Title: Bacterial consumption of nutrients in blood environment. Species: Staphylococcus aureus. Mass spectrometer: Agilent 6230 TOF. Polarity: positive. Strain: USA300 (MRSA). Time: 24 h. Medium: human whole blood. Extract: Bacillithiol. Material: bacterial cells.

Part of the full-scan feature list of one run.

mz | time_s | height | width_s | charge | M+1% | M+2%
234.084 | 72 | 8.9e4 | 9 | - | - | -
322.083 | 72 | 8.5e4 | 8 | - | - | -
344.067 | 72 | 5.6e4 | 8 | - | - | -
367.240 | 73 | 6.8e5 | 11 | 1 | 25 | -
110.096 | 73 | 7.9e4 | 9 | - | - | -
57.070 | 73 | 6.4e4 | 42 | - | - | -
257.159 | 73 | 5.8e4 | 7 | - | - | -
127.112 | 74 | 1.2e5 | 11 | - | - | -
174.118 | 74 | 8.1e4 | 7 | - | - | -
403.237 | 74 | 6.3e4 | 9 | - | - | -
152.072 | 75 | 3.3e5 | 8 | 1 | 10 | -
145.123 | 75 | 1.7e5 | 9 | - | - | -
183.085 | 75 | 1.4e5 | 7 | - | - | -
148.127 | 75 | 7.7e4 | 14 | - | - | -
105.042 | 76 | 1.4e6 | 27 | 1 | 5 | -
122.057 | 76 | 1.3e6 | 27 | - | - | -
64.016 | 76 | 8.7e5 | 27 | 1 | 3 | -
81.031 | 76 | 4.9e5 | 26 | 1 | 4 | -
139.074 | 76 | 2.8e5 | 27 | 1 | 9 | -
212.096 | 76 | 2.4e5 | 6 | - | - | -
163.087 | 76 | 1.9e5 | 15 | 1 | 13 | -
146.069 | 76 | 1.3e5 | 19 | - | - | -
180.104 | 76 | 1.1e5 | 14 | - | - | -
249.059 | 76 | 9.3e4 | 9 | - | - | -
139.118 | 76 | 9.3e4 | 6 | - | - | -
122.094 | 77 | 9.5e5 | 32 | - | - | -
303.079 | 77 | 4.8e5 | 8 | 1 | 16 | 10
265.123 | 77 | 1.9e5 | 7 | - | - | -
163.131 | 77 | 1.3e5 | 8 | - | - | -
160.098 | 77 | 1.1e5 | 6 | - | - | -
196.100 | 77 | 9.3e4 | 8 | - | - | -
109.101 | 77 | 8.7e4 | 10 | - | - | -
105.090 | 78 | 8.4e5 | 53 | - | - | -
295.292 | 78 | 4.7e5 | 9 | 1 | 19 | 37
287.106 | 78 | 4.7e5 | 8 | 1 | 15 | -
113.096 | 78 | 2.5e5 | 9 | - | - | -
143.119 | 78 | 2.4e5 | 53 | 1 | 10 | -
160.134 | 78 | 2.4e5 | 54 | - | - | -
146.118 | 78 | 1.5e5 | 53 | - | - | -
229.144 | 78 | 1.2e5 | 7 | - | - | -
394.273 | 78 | 1.0e5 | 5 | - | - | -
149.082 | 78 | 8.9e4 | 11 | - | - | -
131.106 | 78 | 8.8e4 | 52 | - | - | -
103.094 | 78 | 7.1e4 | 53 | - | - | -
287.225 | 78 | 6.5e4 | 9 | - | - | -
111.117 | 79 | 1.1e6 | 13 | 1 | 9 | -
129.125 | 79 | 6.1e5 | 12 | - | - | -
220.121 | 79 | 4.0e5 | 13 | 1 | 11 | -
170.156 | 79 | 3.0e5 | 13 | - | - | -
187.172 | 79 | 1.5e5 | 12 | - | - | -
69.070 | 79 | 1.4e5 | 14 | - | - | -
385.225 | 79 | 1.2e5 | 8 | 1 | 22 | -
132.098 | 79 | 7.1e4 | 4 | - | - | -
149.116 | 79 | 6.6e4 | 13 | - | - | -
207.163 | 79 | 5.8e4 | 13 | - | - | -
55.053 | 79 | 5.6e4 | 29 | - | - | -
537.398 | 80 | 1.2e5 | 11 | - | - | -
242.104 | 80 | 1.1e5 | 9 | - | - | -
553.374 | 80 | 9.7e4 | 12 | 1 | 36 | 20
541.398 | 80 | 8.1e4 | 7 | 1 | 33 | -
483.357 | 81 | 1.8e5 | 15 | 1 | 30 | 8
245.132 | 81 | 1.3e5 | 16 | 1 | 21 | -
500.383 | 81 | 8.0e4 | 14 | - | - | -
79.990 | 82 | 5.8e5 | 26 | - | - | -
97.005 | 82 | 3.6e5 | 26 | 1 | 4 | 8
138.033 | 82 | 1.3e5 | 19 | - | - | -
121.016 | 82 | 1.1e5 | 25 | - | - | -
146.073 | 82 | 8.8e4 | 18 | - | - | -
190.109 | 83 | 1.1e5 | 17 | - | - | -
176.097 | 83 | 5.8e4 | 4 | - | - | -
690.112 | 84 | 1.9e5 | 8 | 1 | 40 | 46
674.138 | 84 | 1.2e5 | 8 | 1 | 40 | 42
674.214 | 84 | 8.8e4 | 11 | 1 | 44 | -
132.067 | 85 | 1.7e5 | 13 | - | - | -
193.147 | 85 | 1.2e5 | 5 | - | - | -
135.103 | 86 | 8.8e4 | 18 | - | - | -
127.051 | 87 | 1.7e5 | 14 | - | - | -
826.312 | 88 | 9.4e4 | 10 | 1 | 53 | 20
616.180 | 89 | 1.6e5 | 12 | 1 | 42 | 10
563.380 | 89 | 1.2e5 | 6 | - | - | -
662.221 | 89 | 1.0e5 | 12 | 1 | 42 | 11
657.206 | 89 | 8.4e4 | 12 | 1 | 45 | -
676.234 | 89 | 8.0e4 | 11 | 1 | 43 | -
443.341 | 89 | 6.2e4 | 26 | 1 | 25 | -
447.298 | 90 | 8.3e5 | 6 | 1 | 25 | 5
505.339 | 90 | 3.8e5 | 5 | 1 | 28 | 6
425.316 | 90 | 3.0e5 | 15 | 1 | 25 | -
211.147 | 90 | 2.8e5 | 15 | - | - | -
463.272 | 90 | 1.8e5 | 5 | 1 | 26 | 15
178.126 | 90 | 1.7e5 | 9 | - | - | -
442.342 | 90 | 1.2e5 | 14 | - | - | -
860.298 | 90 | 1.1e5 | 7 | 1 | 57 | 19
521.313 | 90 | 1.0e5 | 5 | 1 | 31 | -
186.062 | 90 | 9.1e4 | 24 | - | - | -
130.051 | 91 | 3.0e6 | 7 | 1 | 7 | -
188.095 | 91 | 1.5e6 | 14 | 1 | 10 | -
389.256 | 91 | 1.1e6 | 6 | 1 | 20 | -
331.214 | 91 | 1.1e6 | 7 | 1 | 17 | 3
273.172 | 91 | 7.7e5 | 6 | 1 | 14 | -
171.079 | 91 | 6.6e5 | 7 | - | - | -
516.248 | 91 | 4.8e5 | 5 | 1 | 41 | 9
251.189 | 91 | 4.1e5 | 14 | - | - | -
309.232 | 91 | 2.8e5 | 14 | 1 | 19 | -
876.294 | 91 | 2.7e5 | 5 | 1 | 58 | 19
745.221 | 91 | 2.2e5 | 7 | 1 | 49 | 13
84.044 | 91 | 1.3e5 | 7 | - | - | -
405.230 | 91 | 1.1e5 | 5 | 1 | 28 | -
844.271 | 91 | 9.4e4 | 7 | 1 | 53 | 21
347.188 | 91 | 8.6e4 | 6 | - | - | -
252.186 | 91 | 8.2e4 | 12 | - | - | -
176.097 | 91 | 5.8e4 | 5 | - | - | -
269.190 | 91 | 5.4e4 | 15 | - | - | -
188.202 | 92 | 2.4e5 | 28 | 1 | 13 | -
261.128 | 92 | 2.0e5 | 6 | 1 | 17 | -
229.104 | 92 | 1.8e5 | 4 | - | - | -
813.685 | 92 | 8.6e4 | 5 | 1 | 54 | -
272.262 | 92 | 5.7e4 | 10 | - | - | -
130.160 | 93 | 1.4e7 | 30 | 1 | 10 | -
192.036 | 93 | 1.5e6 | 8 | 1 | 8 | 6
171.187 | 93 | 6.3e5 | 29 | - | - | -
215.129 | 93 | 1.6e5 | 5 | - | - | -
186.224 | 93 | 1.6e5 | 13 | 1 | 14 | -
440.217 | 93 | 1.0e5 | 7 | 1 | 38 | -
123.095 | 93 | 9.3e4 | 8 | - | - | -
368.429 | 93 | 6.1e4 | 8 | 1 | 31 | -
605.145 | 93 | 5.8e4 | 7 | 1 | 24 | -
59.050 | 94 | 1.4e7 | 54 | - | - | -
117.091 | 94 | 7.8e6 | 54 | - | - | -
100.076 | 94 | 2.1e6 | 54 | - | - | -
84.081 | 94 | 6.7e5 | 54 | - | - | -
75.044 | 94 | 3.7e5 | 54 | - | - | -
89.062 | 94 | 2.4e5 | 54 | - | - | -
133.088 | 94 | 2.4e5 | 52 | - | - | -
147.103 | 94 | 1.9e5 | 54 | - | - | -
107.106 | 94 | 9.1e4 | 53 | - | - | -
83.061 | 94 | 8.5e4 | 55 | - | - | -
328.289 | 94 | 8.0e4 | 13 | 1 | 26 | -
148.126 | 94 | 7.8e4 | 8 | - | - | -
411.052 | 94 | 7.4e4 | 10 | - | - | -
88.076 | 95 | 7.3e5 | 54 | - | - | -
426.362 | 95 | 2.8e5 | 10 | 1 | 28 | -
129.102 | 95 | 2.1e5 | 13 | - | - | -
144.983 | 95 | 1.5e5 | 10 | - | - | -
75.078 | 95 | 1.5e5 | 52 | - | - | -
415.047 | 95 | 1.4e5 | 15 | 1 | 20 | 62
428.377 | 95 | 1.4e5 | 10 | - | - | -
471.109 | 95 | 1.3e5 | 17 | 1 | 25 | 63
73.065 | 95 | 1.1e5 | 53 | - | - | -
400.346 | 95 | 8.7e4 | 13 | - | - | -
651.148 | 96 | 2.6e5 | 8 | 1 | 40 | 39
121.119 | 96 | 1.4e5 | 56 | - | - | -
74.060 | 96 | 9.8e4 | 13 | - | - | -
104.070 | 97 | 4.8e5 | 7 | - | - | -
197.131 | 97 | 2.7e5 | 6 | - | - | -
714.155 | 97 | 2.3e5 | 5 | 1 | 41 | 11
87.056 | 97 | 1.2e5 | 7 | - | - | -
145.023 | 97 | 9.5e4 | 11 | - | - | -
116.069 | 97 | 7.2e4 | 56 | - | - | -
132.102 | 97 | 7.0e4 | 19 | - | - | -
255.174 | 97 | 6.4e4 | 6 | 1 | 20 | -
200.073 | 97 | 5.6e4 | 10 | - | - | -
157.028 | 98 | 1.6e6 | 12 | 1 | 4 | -
98.984 | 98 | 1.2e6 | 12 | - | - | -
195.091 | 98 | 2.9e5 | 6 | 1 | 11 | -
215.071 | 98 | 2.2e5 | 12 | 1 | 8 | -
198.055 | 98 | 2.0e5 | 12 | - | - | -
159.044 | 98 | 1.6e5 | 12 | - | - | -
140.011 | 98 | 1.4e5 | 12 | - | - | -
146.981 | 98 | 7.5e4 | 10 | - | - | -
217.090 | 98 | 7.5e4 | 11 | - | - | -
269.104 | 98 | 5.5e4 | 11 | 1 | 24 | -
203.073 | 98 | 5.5e4 | 8 | - | - | -
74.096 | 100 | 6.1e5 | 15 | - | - | -
383.151 | 100 | 2.1e5 | 23 | - | - | -
134.116 | 100 | 6.9e4 | 9 | - | - | -
176.040 | 101 | 5.6e4 | 13 | - | - | -
153.042 | 102 | 1.1e5 | 7 | 1 | 10 | -
189.090 | 102 | 8.3e4 | 7 | - | - | -
228.137 | 102 | 7.6e4 | 8 | - | - | -
466.115 | 102 | 5.8e4 | 14 | - | - | -
409.188 | 103 | 2.6e5 | 9 | 1 | 27 | 20
353.125 | 103 | 2.5e5 | 9 | 1 | 21 | 18
234.100 | 103 | 8.6e4 | 6 | - | - | -
227.088 | 103 | 8.4e4 | 4 | - | - | -
169.037 | 104 | 2.5e5 | 6 | 1 | 7 | -
227.177 | 104 | 1.6e5 | 4 | - | - | -
109.075 | 104 | 1.2e5 | 5 | - | - | -
337.068 | 104 | 7.6e4 | 5 | - | - | -
267.016 | 104 | 5.9e4 | 6 | - | - | -
378.197 | 104 | 5.7e4 | 6 | 1 | 32 | -
114.091 | 105 | 2.1e6 | 4 | 1 | 8 | -
172.134 | 105 | 5.0e5 | 5 | 1 | 11 | -
155.118 | 105 | 3.1e5 | 4 | - | - | -
352.117 | 105 | 5.4e4 | 4 | - | - | -
367.228 | 108 | 1.8e5 | 15 | - | - | -
61.028 | 109 | 1.7e7 | 15 | 1 | 2 | -
135.065 | 109 | 9.0e4 | 10 | - | - | -
353.210 | 109 | 7.1e4 | 15 | 1 | 27 | -
64.004 | 113 | 5.7e4 | 15 | - | - | -
159.028 | 114 | 9.0e4 | 14 | - | - | -
